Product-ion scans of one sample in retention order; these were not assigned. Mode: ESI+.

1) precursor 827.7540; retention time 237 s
129.1023   1.00
183.1504   0.13
185.0937   0.15
187.0707   0.13
213.0876   0.26
216.1316   0.13
217.0817   0.18
226.1178   0.48
240.1319   0.19
244.1295   0.22
313.1874   0.17
344.1252   0.14
355.1592   0.15
373.1701   0.15

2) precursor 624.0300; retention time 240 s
393.9690   0.03
475.9925   0.03
477.9884   0.05
540.0045   0.12
558.0153   0.05
622.0280   1.00

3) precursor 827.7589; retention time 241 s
129.1024   1.00
130.1040   0.14
183.1469   0.12
213.0843   0.17
217.0832   0.14
226.1191   0.28
230.1125   0.10
240.1348   0.18
243.1360   0.13
244.1275   0.10
245.1279   0.11
313.1825   0.23
344.1311   0.14
355.1648   0.11

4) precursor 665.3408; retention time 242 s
120.0833   0.15
129.1008   0.25
158.0403   0.14
185.0977   0.15
201.1248   0.20
236.1046   0.16
238.9079   0.16
318.1597   0.18
501.1906   0.15
539.9879   0.29
583.0146   0.17
602.0124   0.24
622.0263   1.00
623.0400   0.27

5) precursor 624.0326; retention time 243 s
393.9672   0.04
475.9910   0.04
477.9881   0.05
540.0052   0.13
558.0143   0.05
622.0284   1.00

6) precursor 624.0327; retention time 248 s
393.9712   0.03
475.9910   0.03
477.9884   0.05
540.0051   0.13
558.0135   0.04
622.0290   1.00

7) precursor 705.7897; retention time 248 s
129.1024   1.00
130.1087   0.27
159.0779   0.22
187.0709   0.30
187.1477   0.21
207.1119   0.24
213.0840   0.39
226.1175   0.40
240.1349   0.31
244.1278   0.22
327.2018   0.21
339.1681   0.19
569.2496   0.19
702.4021   0.18

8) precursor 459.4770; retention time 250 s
110.0716   1.00
120.0808   0.65
130.0858   0.34
136.0755   0.99
147.1127   0.20
166.0592   0.45
192.1003   0.27
207.1242   0.24
235.1181   0.68
237.1226   0.53
238.1235   0.20
257.1391   0.31
285.1309   0.23
400.1584   0.20

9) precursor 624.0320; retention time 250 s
393.9704   0.03
475.9930   0.03
477.9866   0.05
540.0049   0.13
558.0148   0.05
622.0289   1.00

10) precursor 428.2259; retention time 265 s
143.1138   0.18
151.0074   0.21
203.0656   0.21
209.1339   0.18
224.1024   0.21
235.0568   0.18
271.1407   0.18
281.0978   0.18
286.1520   0.19
286.9370   0.18
298.1697   0.20
383.1878   0.22
425.7107   0.19
428.2259   1.00

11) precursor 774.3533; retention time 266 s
129.1005   0.33
158.0486   0.32
168.1238   0.20
203.0636   0.26
226.0730   0.21
231.0616   0.52
273.0699   0.45
360.1026   0.24
388.0986   1.00
389.0923   0.23
501.1820   0.74
502.1998   0.34
572.2131   0.58
622.0228   0.35

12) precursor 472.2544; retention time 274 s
110.0746   0.17
129.1036   0.22
141.0594   0.09
144.0736   0.09
173.1411   0.08
196.0849   0.09
199.1062   0.09
221.1182   0.08
278.1659   0.08
287.3316   0.08
295.9345   0.09
447.7351   0.09
469.2430   0.13
472.2522   1.00

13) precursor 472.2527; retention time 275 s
111.0949   0.13
130.9983   0.10
221.1419   0.09
248.9648   0.09
258.0950   0.09
258.1430   0.10
269.1618   0.09
307.6672   0.10
316.1588   0.11
317.9697   0.09
349.8170   0.11
447.7520   0.09
469.7440   0.18
472.2553   1.00

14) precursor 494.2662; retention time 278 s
130.0145   0.08
133.0859   0.18
144.0773   0.08
151.0319   0.08
159.0954   0.09
177.1179   0.08
208.1020   0.14
213.0858   0.11
226.1523   0.10
235.1080   0.12
351.1620   0.08
396.3419   0.08
491.7529   0.14
494.2672   1.00

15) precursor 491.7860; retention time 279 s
105.9905   0.64
110.0764   0.97
117.0933   1.00
148.9722   0.66
166.0837   0.82
218.0041   0.69
223.1649   0.65
240.1106   1.00
306.9519   0.65
324.0540   0.65
331.8989   0.72
409.6978   0.66
419.2372   0.69
465.1758   0.71

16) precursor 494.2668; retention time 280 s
120.0786   0.19
144.0762   0.20
161.9547   0.11
169.0153   0.11
199.1181   0.11
213.0861   0.18
216.8685   0.11
246.1852   0.11
246.9414   0.11
320.2164   0.14
339.6849   0.11
452.2609   0.12
491.7608   0.13
494.2663   1.00

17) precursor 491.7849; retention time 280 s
120.0820   0.98
155.0870   0.75
162.0890   0.75
184.9471   1.00
218.0932   0.85
230.1549   0.76
249.1606   0.77
267.0989   0.84
276.1812   0.77
280.0211   0.92
285.9636   0.90
289.1460   0.72
293.1667   0.78
332.6862   0.76

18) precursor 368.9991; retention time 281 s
129.1035   0.12
133.0770   0.10
141.0263   0.08
148.0498   0.38
148.0886   0.13
167.0932   0.07
176.0811   1.00
226.0760   0.07
267.9746   0.08
271.9289   0.08
280.9677   0.07
289.9791   0.08
297.9995   0.07
315.1511   0.09

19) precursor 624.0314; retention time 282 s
455.9858   0.03
477.9871   0.05
540.0063   0.12
558.0136   0.05
622.0287   1.00

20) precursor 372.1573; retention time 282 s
148.0495   0.73
148.0861   0.11
149.0542   0.08
176.0810   1.00
177.0873   0.07
185.8983   0.06
188.9198   0.07
219.1164   0.07
252.9306   0.06
271.1262   0.06
279.9784   0.06
351.4344   0.06
355.9544   0.06
372.1545   0.34

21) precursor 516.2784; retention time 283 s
120.0796   0.09
133.0904   0.05
187.1033   0.09
188.0752   0.05
212.1072   0.06
213.0875   0.06
227.1036   0.07
264.1053   0.05
265.9910   0.05
277.0923   0.08
429.2165   0.06
513.2682   0.05
513.7725   0.09
516.2796   1.00

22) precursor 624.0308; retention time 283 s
393.9697   0.03
477.9866   0.05
540.0054   0.12
558.0143   0.04
622.0279   1.00

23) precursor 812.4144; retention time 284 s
129.1022   0.19
185.0913   0.28
199.1076   0.30
201.1208   0.22
207.1117   0.19
221.1187   0.29
261.1613   0.22
318.1619   1.00
319.1723   0.29
330.1778   0.32
348.1943   0.20
477.2404   0.19
534.8192   0.19
812.4128   0.34

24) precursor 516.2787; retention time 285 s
110.0725   0.13
147.1054   0.08
183.1571   0.08
201.1280   0.11
210.0214   0.08
233.0504   0.08
245.0717   0.10
246.1790   0.08
262.1265   0.08
317.1328   0.09
351.9084   0.09
429.0145   0.09
499.2589   0.10
516.2795   1.00

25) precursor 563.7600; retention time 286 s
110.0719   0.26
136.0769   0.49
146.0576   0.18
166.0619   0.23
188.0704   0.18
201.1213   0.23
235.1157   0.35
237.1235   1.00
257.1381   0.19
265.1145   0.22
286.1304   0.18
364.1696   0.27
400.1583   0.21
513.2515   0.17

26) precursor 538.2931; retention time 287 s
129.1028   0.08
143.1139   0.04
144.0737   0.05
177.1089   0.06
188.1055   0.08
199.1078   0.06
242.1302   0.04
251.1220   0.04
279.1140   0.06
435.2243   0.05
442.7088   0.05
535.2831   0.07
535.7914   0.06
538.2932   1.00

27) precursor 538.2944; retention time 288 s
120.0856   0.11
129.0519   0.08
129.1002   0.13
130.0531   0.12
201.1192   0.09
206.0995   0.10
251.1172   0.11
270.9440   0.08
311.1750   0.09
386.4440   0.07
470.6864   0.07
535.2693   0.10
535.7902   0.11
538.2921   1.00

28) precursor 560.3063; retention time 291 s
110.0719   0.08
129.1032   0.17
133.0843   0.11
166.0912   0.06
181.0864   0.06
207.0498   0.06
226.1180   0.08
270.1030   0.08
287.1432   0.10
319.9566   0.06
401.9004   0.06
412.9674   0.06
477.2526   0.06
560.3058   1.00

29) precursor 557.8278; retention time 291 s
110.0674   0.88
129.1005   0.87
133.0869   1.00
146.1246   0.60
213.0915   0.76
221.1301   0.80
262.1332   0.68
281.1146   0.60
298.2076   0.73
372.9068   0.61
427.1739   0.75
458.6702   0.66
465.6998   0.64
524.3031   0.61

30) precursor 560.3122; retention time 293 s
102.0670   0.39
129.1028   0.36
130.0509   0.18
133.0860   0.54
146.0645   0.22
159.0754   0.17
187.1017   0.26
188.0747   0.24
203.1309   0.18
312.1623   0.22
390.2129   0.22
483.7244   0.20
509.2022   0.17
560.3061   1.00

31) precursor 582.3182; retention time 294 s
129.1015   0.10
143.1209   0.10
166.0885   0.10
177.1156   0.10
201.1236   0.07
209.0908   0.07
214.0931   0.07
456.5244   0.07
500.2935   0.08
558.0142   0.09
564.6417   0.07
579.8138   0.07
580.3186   0.07
582.3159   1.00

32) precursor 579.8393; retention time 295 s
155.0697   0.88
169.1136   0.81
187.1432   0.81
193.1032   0.85
218.0923   0.98
245.9386   0.90
302.6782   1.00
304.1550   0.89
357.8431   0.82
375.1969   0.88
405.0744   0.82
448.9319   0.90
528.5816   0.85
545.2516   0.82

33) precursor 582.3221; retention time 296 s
120.0841   0.23
129.1023   0.27
168.1084   0.16
177.1077   0.15
210.1194   0.14
228.1666   0.13
330.1272   0.16
392.2322   0.15
406.6863   0.15
411.9892   0.14
557.9972   0.20
558.0380   0.19
580.3117   0.15
582.3190   1.00

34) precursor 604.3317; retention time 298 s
110.0722   0.09
129.0980   0.11
144.0708   0.07
166.0869   0.16
185.0960   0.09
187.1041   0.08
212.1002   0.09
213.0856   0.09
226.1599   0.09
337.2050   0.09
448.2533   0.09
460.1888   0.07
601.8211   0.07
604.3301   1.00

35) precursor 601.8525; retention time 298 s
129.1014   1.00
131.0673   0.28
132.0809   0.39
133.0858   0.39
144.0749   0.29
166.0881   0.37
263.1391   0.28
337.2012   0.28
344.1355   0.33
345.2758   0.27
358.1707   0.27
412.9148   0.26
474.1989   0.29
513.5315   0.26

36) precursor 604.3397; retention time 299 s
110.0719   0.26
127.0812   0.19
129.1005   0.17
133.0827   0.31
165.0159   0.14
166.0863   0.25
177.1081   0.25
185.0689   0.14
199.1248   0.20
202.1310   0.15
213.0838   0.21
221.1318   0.17
361.1561   0.16
604.3370   1.00

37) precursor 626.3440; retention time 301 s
187.1053   0.06
226.1563   0.05
312.9518   0.07
393.9684   0.07
477.0016   0.05
478.9961   0.07
479.9825   0.05
540.0056   0.06
541.0087   0.19
542.0070   0.07
559.0177   0.06
623.0297   1.00
624.0303   0.39
626.3495   0.32

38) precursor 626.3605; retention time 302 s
133.0857   0.06
351.9571   0.05
394.9643   0.07
413.9741   0.05
416.9595   0.06
476.0023   0.06
477.9828   0.05
478.9939   0.10
541.0056   0.16
542.0037   0.05
559.0181   0.09
622.0269   0.06
623.0308   1.00
624.0330   0.39

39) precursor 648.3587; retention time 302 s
120.0791   0.11
133.0861   0.09
144.0765   0.16
159.0929   0.09
166.0928   0.12
177.1153   0.08
188.1019   0.10
258.1270   0.07
286.1263   0.08
309.1911   0.06
493.2850   0.08
645.3478   0.16
646.3657   0.08
648.3578   1.00

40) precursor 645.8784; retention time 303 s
129.1018   0.41
133.0875   0.44
159.0904   0.33
166.0884   0.74
177.1120   0.37
188.1039   0.76
226.1574   0.36
242.1890   0.42
287.1495   0.32
315.1759   0.33
419.2326   0.43
499.1432   0.32
615.7540   0.34
644.0073   1.00

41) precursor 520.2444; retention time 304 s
110.0721   0.32
120.0842   0.48
136.0742   0.27
166.0618   0.23
174.0915   0.27
193.0993   0.20
217.1289   0.18
235.1174   0.39
237.1219   1.00
238.1236   0.23
257.1385   0.19
285.1345   0.26
382.1833   0.60
400.1713   0.24

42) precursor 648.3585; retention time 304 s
122.0637   0.11
129.0955   0.16
213.0822   0.12
245.0749   0.15
345.1353   0.16
365.3742   0.11
382.4365   0.14
391.9524   0.13
449.2231   0.12
558.2662   0.11
622.0404   0.13
645.3602   0.17
646.3548   0.12
648.3585   1.00

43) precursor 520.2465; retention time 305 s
120.0803   0.32
129.1028   0.24
130.1031   0.24
136.0780   0.45
137.0815   0.23
166.0607   0.19
192.1041   0.20
235.1170   0.35
237.1233   1.00
238.1279   0.28
257.1381   0.20
364.1629   0.23
382.1848   0.25
418.1645   0.19

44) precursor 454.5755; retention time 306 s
111.0383   0.39
136.9324   0.36
139.0434   0.62
177.1219   0.37
199.9693   0.34
205.0139   0.35
215.0582   0.34
218.0975   0.86
262.1168   0.45
277.0906   0.36
288.9600   0.35
337.1625   0.34
365.0396   0.37
452.9003   1.00

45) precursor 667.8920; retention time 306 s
110.0721   0.19
129.1047   0.18
133.0858   0.14
136.0767   0.20
166.0873   0.29
167.0820   0.19
188.1110   0.23
213.0851   0.25
266.1826   0.21
407.1980   0.14
463.2447   0.14
540.0140   0.17
622.0241   1.00
623.0336   0.24

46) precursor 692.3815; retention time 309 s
129.1050   0.11
133.0876   0.16
144.0780   0.08
166.0850   0.09
213.0884   0.11
221.1378   0.08
245.0750   0.08
540.0005   0.10
602.0184   0.15
622.0291   0.10
638.9852   0.07
650.0072   0.08
689.8701   0.08
692.3831   1.00

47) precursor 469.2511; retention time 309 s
133.0846   0.29
147.0354   0.29
189.0449   0.31
196.0850   0.23
207.0527   0.32
218.1042   0.29
240.1123   0.32
321.1210   0.32
344.0493   0.27
449.1515   0.25
453.9133   0.26
467.2432   1.00
467.3248   0.23
469.2457   0.34

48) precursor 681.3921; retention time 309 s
120.0782   0.13
129.1030   0.18
136.0771   0.21
141.1028   0.12
177.1085   0.22
210.1166   0.11
237.1118   0.11
344.1487   0.17
443.2450   0.10
478.0014   0.11
515.7665   0.10
540.0020   0.16
622.0291   1.00
623.0281   0.20

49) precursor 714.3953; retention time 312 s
144.0774   0.33
155.0846   0.26
175.0555   0.17
185.0907   0.25
201.1155   0.17
342.1950   0.17
386.9571   0.17
395.2653   0.20
425.6861   0.17
497.2689   0.18
620.9109   0.20
623.3483   0.17
693.8929   0.18
714.4004   1.00

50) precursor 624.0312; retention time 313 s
393.9698   0.04
455.9865   0.03
475.9934   0.03
477.9890   0.05
540.0048   0.12
558.0153   0.05
622.0289   1.00

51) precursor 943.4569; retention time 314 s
199.1078   0.30
251.1244   0.21
279.1168   0.38
318.1649   1.00
346.1646   0.16
348.1373   0.18
381.1548   0.27
461.2245   0.41
465.2267   0.26
479.2318   0.30
495.2041   0.26
513.2198   0.17
608.2865   0.35
943.4688   0.20

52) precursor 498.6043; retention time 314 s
100.9901   0.33
120.0832   0.39
133.0890   0.41
144.0799   0.57
177.1089   0.28
189.0476   0.47
196.0868   0.32
207.0517   0.46
218.0971   0.54
277.0917   0.36
482.2500   0.42
496.5994   1.00
496.9273   0.70
498.6029   0.70

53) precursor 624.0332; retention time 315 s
393.9680   0.04
455.9860   0.03
475.9926   0.03
477.9874   0.05
540.0052   0.13
558.0164   0.05
622.0280   1.00

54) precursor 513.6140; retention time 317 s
135.0433   0.20
139.0371   0.25
144.0757   0.36
177.1137   0.29
189.0425   0.28
199.0950   0.22
233.0715   0.25
247.1010   0.21
251.0783   0.28
287.1326   0.23
511.2650   0.95
511.6044   0.39
511.9365   0.25
513.6124   1.00

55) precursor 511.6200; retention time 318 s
133.0863   1.00
144.0809   0.33
146.0933   0.51
150.0601   0.34
160.0457   0.34
174.0709   0.41
188.0973   0.35
199.0922   0.42
221.1321   0.59
251.0775   0.40
277.0988   0.37
324.1818   0.33
447.1501   0.33
463.2633   0.37

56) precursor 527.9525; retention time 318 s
133.0893   0.11
137.0466   0.08
144.0736   0.19
166.0908   0.11
177.1123   0.14
233.0682   0.08
251.1122   0.08
277.0950   0.23
347.1348   0.10
515.2942   0.08
515.6626   0.08
525.9501   0.46
526.2853   0.24
527.9512   1.00

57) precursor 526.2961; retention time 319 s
111.0438   0.52
133.0854   0.51
144.0769   0.83
145.0172   0.41
162.0410   0.41
166.0903   0.86
177.1114   1.00
188.1036   0.88
196.0858   0.89
211.7642   0.45
221.1339   0.85
226.1591   0.50
277.0920   0.67
415.7668   0.42

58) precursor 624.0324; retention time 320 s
393.9689   0.03
477.9874   0.05
540.0066   0.13
558.0153   0.04
622.0287   1.00

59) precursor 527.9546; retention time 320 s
110.0737   0.24
120.0863   0.26
133.0842   1.00
146.0926   0.20
149.0865   0.21
177.1165   0.62
201.1249   0.28
221.1353   0.27
341.2238   0.25
349.1770   0.27
428.1800   0.30
437.2327   0.25
468.9870   0.21
525.9532   0.55

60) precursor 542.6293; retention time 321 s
118.0191   0.18
129.1035   0.33
138.0315   0.26
144.0771   0.34
166.0879   0.27
177.1080   0.26
232.1230   0.18
238.1304   0.24
243.1347   0.24
392.3309   0.19
419.2224   0.26
540.6218   0.44
540.9550   0.48
542.6294   1.00

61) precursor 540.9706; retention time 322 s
89.0629   0.28
120.0834   0.38
133.0878   0.34
139.0318   0.28
144.0773   0.79
166.0927   0.40
177.1127   1.00
217.0755   0.30
218.1009   0.28
243.9111   0.29
374.2071   0.30
431.6818   0.29
526.2792   0.31
538.2297   0.31

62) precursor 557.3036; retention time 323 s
111.0397   0.14
133.0858   0.22
144.0761   0.33
161.0646   0.13
166.0940   0.12
177.1065   0.21
188.1074   0.13
221.1405   0.11
232.1309   0.12
463.2381   0.15
526.3130   0.12
555.3000   0.41
555.6291   0.51
557.3040   1.00

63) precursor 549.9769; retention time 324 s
110.0749   0.20
129.0988   0.28
133.0852   1.00
152.0574   0.42
161.0606   0.28
166.0870   0.25
174.0770   0.27
177.1112   0.53
233.0659   0.43
247.0971   0.33
350.6888   0.21
446.2166   0.20
471.2453   0.31
507.2776   0.20

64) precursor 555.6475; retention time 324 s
124.0773   0.50
131.0598   0.36
133.0852   1.00
137.0676   0.50
140.0309   0.35
144.0765   0.88
166.0898   0.53
177.1120   0.68
188.1033   0.57
251.0083   0.38
277.0963   0.50
525.2969   0.40
528.6278   0.36
541.2716   0.58

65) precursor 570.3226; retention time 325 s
108.0473   0.19
122.0657   0.32
133.0858   0.65
144.0786   1.00
161.0410   0.31
166.0895   0.28
177.1094   0.38
188.1007   0.48
210.1128   0.25
220.0907   0.17
233.0666   0.33
240.1093   0.28
403.1984   0.23

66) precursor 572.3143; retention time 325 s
133.0872   0.39
139.0375   0.10
144.0783   0.37
159.0927   0.12
166.0902   0.30
188.1033   0.16
210.1167   0.16
212.1103   0.10
221.1340   0.13
277.0983   0.14
569.9763   0.25
570.3146   0.48
570.6489   0.20
572.3139   1.00

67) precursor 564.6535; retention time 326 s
120.0798   0.23
133.0845   0.69
144.0752   1.00
166.0879   0.29
177.1133   0.46
188.0965   0.29
189.0375   0.29
192.1008   0.32
196.0866   0.28
217.0925   0.22
232.1248   0.21
410.2100   0.23
411.6704   0.20
548.8036   0.20

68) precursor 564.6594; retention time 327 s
102.0682   1.00
124.0797   0.23
133.0860   0.83
134.0934   0.19
142.0920   0.14
144.0791   0.16
146.0694   0.14
147.0403   0.14
152.0550   0.16
155.1070   0.17
158.9876   0.15
166.0856   0.22
177.1120   0.74
395.0161   0.14

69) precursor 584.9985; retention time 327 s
134.0922   0.99
144.0786   0.98
166.0881   0.99
177.1092   0.58
210.1131   0.42
218.1013   0.52
221.1349   0.64
232.1252   0.86
287.1396   0.49
310.1754   0.44
482.2595   0.59
538.2898   0.76
558.0148   1.00
559.0203   0.46

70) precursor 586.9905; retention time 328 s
124.0794   0.33
133.0843   0.31
144.0768   0.33
166.0863   0.30
177.1123   0.30
187.0208   0.11
221.1426   0.13
337.1699   0.12
378.8450   0.11
558.0148   0.14
584.6473   0.22
584.9777   0.21
585.3083   0.14
586.9847   1.00

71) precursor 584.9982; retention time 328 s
102.0670   0.41
124.0770   0.32
129.1033   0.38
133.0865   1.00
144.0747   0.71
146.0925   0.32
159.0754   0.27
166.0898   0.38
177.1113   0.76
210.1115   0.60
221.1385   0.29
393.2011   0.28
558.0161   0.56
569.3085   0.43

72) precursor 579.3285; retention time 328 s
102.0680   0.67
111.0695   0.37
124.0791   0.23
129.1010   0.24
133.0861   1.00
144.0744   0.43
146.0942   0.32
155.0959   0.66
166.0881   0.26
177.1122   0.46
184.1551   0.20
380.9008   0.20
391.1610   0.22
481.2459   0.20

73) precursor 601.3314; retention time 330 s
110.0718   0.18
129.1017   0.17
133.0845   0.34
144.0788   0.24
156.0800   0.16
166.0903   0.36
171.0759   0.19
177.1112   0.43
188.1018   0.17
221.1358   0.21
584.9868   0.21
599.3121   0.32
599.6578   0.29
601.3258   1.00

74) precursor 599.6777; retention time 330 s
102.0661   0.45
129.0982   0.28
133.0868   1.00
152.0585   0.33
155.0982   0.31
166.0865   0.34
177.1120   0.81
182.0599   0.32
199.0934   0.26
205.0957   0.24
309.1982   0.25
437.2203   0.28
463.2534   0.27
525.2858   0.28

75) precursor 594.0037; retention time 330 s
102.0662   0.55
110.0736   0.24
113.0598   0.26
120.0813   0.24
124.0801   0.54
129.1075   0.24
133.0857   1.00
146.0912   0.37
155.1008   0.50
166.0871   0.28
167.0895   0.28
177.1097   0.83
210.1203   0.25
569.2955   0.24

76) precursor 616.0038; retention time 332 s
102.0683   0.16
110.0700   0.20
129.1031   0.17
133.0848   0.22
134.0899   0.17
144.0746   0.37
146.0944   0.19
166.0899   0.34
177.1119   0.32
210.1138   0.17
221.1327   0.19
613.9965   0.46
614.3362   0.26
616.0040   1.00

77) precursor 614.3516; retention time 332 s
102.0676   0.51
103.0728   0.25
124.0803   0.45
129.1041   0.24
133.0861   1.00
134.0912   0.27
144.0769   0.67
155.0963   0.30
166.0870   0.53
175.0964   0.30
177.1118   0.77
188.1027   0.43
201.1168   0.27
581.8094   0.25

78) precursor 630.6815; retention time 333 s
102.0662   0.17
110.0716   0.16
124.0781   0.12
133.0860   0.34
144.0770   0.23
159.0855   0.13
166.0874   0.25
177.1155   0.17
182.0527   0.15
210.1165   0.16
254.1398   0.16
628.6649   0.27
629.0114   0.20
630.6830   1.00

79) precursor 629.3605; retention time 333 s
131.0668   0.38
133.0863   0.67
144.0769   0.93
155.0995   0.39
166.0894   0.29
177.1112   0.85
188.1022   1.00
210.1148   0.56
221.1321   0.48
222.1435   0.33
284.1352   0.47
393.2113   0.32
428.2154   0.32
622.0188   0.28

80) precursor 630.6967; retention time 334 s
124.0792   0.26
133.0846   1.00
144.0771   0.34
146.0928   0.35
159.0939   0.19
166.0915   0.26
177.1104   0.37
178.1149   0.23
201.1232   0.23
244.1256   0.24
265.1650   0.25
309.1924   0.21
391.1930   0.27
507.9680   0.20

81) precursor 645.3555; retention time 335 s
133.0868   0.37
136.0714   0.16
144.0766   0.20
145.0153   0.13
166.0900   0.28
173.1254   0.15
177.1096   0.14
251.1469   0.13
419.2274   0.24
463.2538   0.14
596.3192   0.12
643.3484   0.31
643.6818   0.41
645.3582   1.00

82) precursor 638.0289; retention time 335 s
102.0682   0.18
111.0398   0.14
133.0850   1.00
144.0756   0.54
155.0945   0.21
156.0748   0.14
168.1041   0.14
177.1126   0.25
210.1070   0.14
213.0811   0.15
270.1435   0.17
375.1943   0.14
486.2358   0.14
602.0108   0.35

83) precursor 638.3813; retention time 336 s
102.0721   0.40
124.0805   0.35
131.0678   0.24
133.0844   1.00
146.0939   0.20
161.0646   0.14
166.0897   0.19
177.1133   0.45
227.1082   0.17
274.8172   0.14
287.1649   0.14
355.1904   0.16
371.2256   0.16
602.0223   0.19

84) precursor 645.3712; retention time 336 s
102.0659   0.43
110.0729   0.25
124.0792   0.35
133.0868   0.89
144.0757   0.39
166.0871   0.47
177.1124   1.00
185.1287   0.25
188.1018   0.26
210.1160   0.26
262.1331   0.24
349.1941   0.24
643.3506   0.34
643.7109   0.37

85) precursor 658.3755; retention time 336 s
102.0552   0.41
104.0532   0.44
124.0810   0.38
129.1011   1.00
130.0441   0.37
133.0877   0.38
144.0738   0.46
155.1164   0.41
166.0918   0.55
177.1129   0.72
188.1052   0.37
196.1370   0.36
233.1662   0.41
260.1015   0.45

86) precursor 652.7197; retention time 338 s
102.0665   0.35
110.0721   0.22
120.0814   0.29
124.0804   0.25
129.1025   0.21
133.0852   1.00
144.0737   0.34
166.0882   0.29
175.0925   0.25
177.1096   0.48
243.0812   0.20
259.0906   0.21
622.0361   0.41
630.2908   0.19

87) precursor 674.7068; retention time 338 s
120.0821   0.15
129.1029   0.24
130.0537   0.18
133.0879   0.48
144.0754   0.44
166.0878   0.41
167.0924   0.17
168.1059   0.14
177.1102   0.17
192.1051   0.14
613.3338   0.16
672.7067   0.35
673.0334   0.59
674.7040   1.00

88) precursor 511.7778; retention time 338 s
124.0827   0.51
133.0885   0.81
144.0753   1.00
148.0363   0.50
174.0695   0.45
177.1110   0.64
189.0421   0.38
196.0828   0.48
206.0774   0.38
210.1130   0.50
221.1403   0.38
233.0692   0.62
240.1155   0.50
277.0926   0.47

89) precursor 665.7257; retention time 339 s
102.0659   0.48
104.0544   0.27
120.0802   0.31
124.0795   0.34
129.1030   0.78
133.0853   1.00
144.0764   0.29
159.0892   0.35
177.1107   0.56
221.1422   0.31
240.1278   0.27
308.1459   0.28
380.1875   0.27
622.0361   0.66

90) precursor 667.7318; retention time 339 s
110.0727   0.24
110.0914   0.22
120.0794   0.26
124.0811   0.32
133.0859   0.90
144.0768   0.30
155.0969   0.22
159.0912   0.22
166.0849   0.39
177.1135   1.00
195.0867   0.26
226.1510   0.26
622.0292   0.71
623.0333   0.24

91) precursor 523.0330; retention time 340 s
133.0842   0.42
139.0302   0.52
144.0758   0.37
166.0839   0.34
177.1093   0.81
196.0851   0.31
207.0510   0.32
243.1178   0.30
251.0843   0.31
276.1550   0.41
277.0927   0.39
329.1675   0.30
347.1125   0.26
523.0378   1.00

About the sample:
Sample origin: Homo sapiens
MS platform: maXis
Study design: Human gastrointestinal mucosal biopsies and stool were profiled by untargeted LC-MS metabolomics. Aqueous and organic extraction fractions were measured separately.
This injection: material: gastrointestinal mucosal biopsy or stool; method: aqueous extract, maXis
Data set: Human dataset
MassIVE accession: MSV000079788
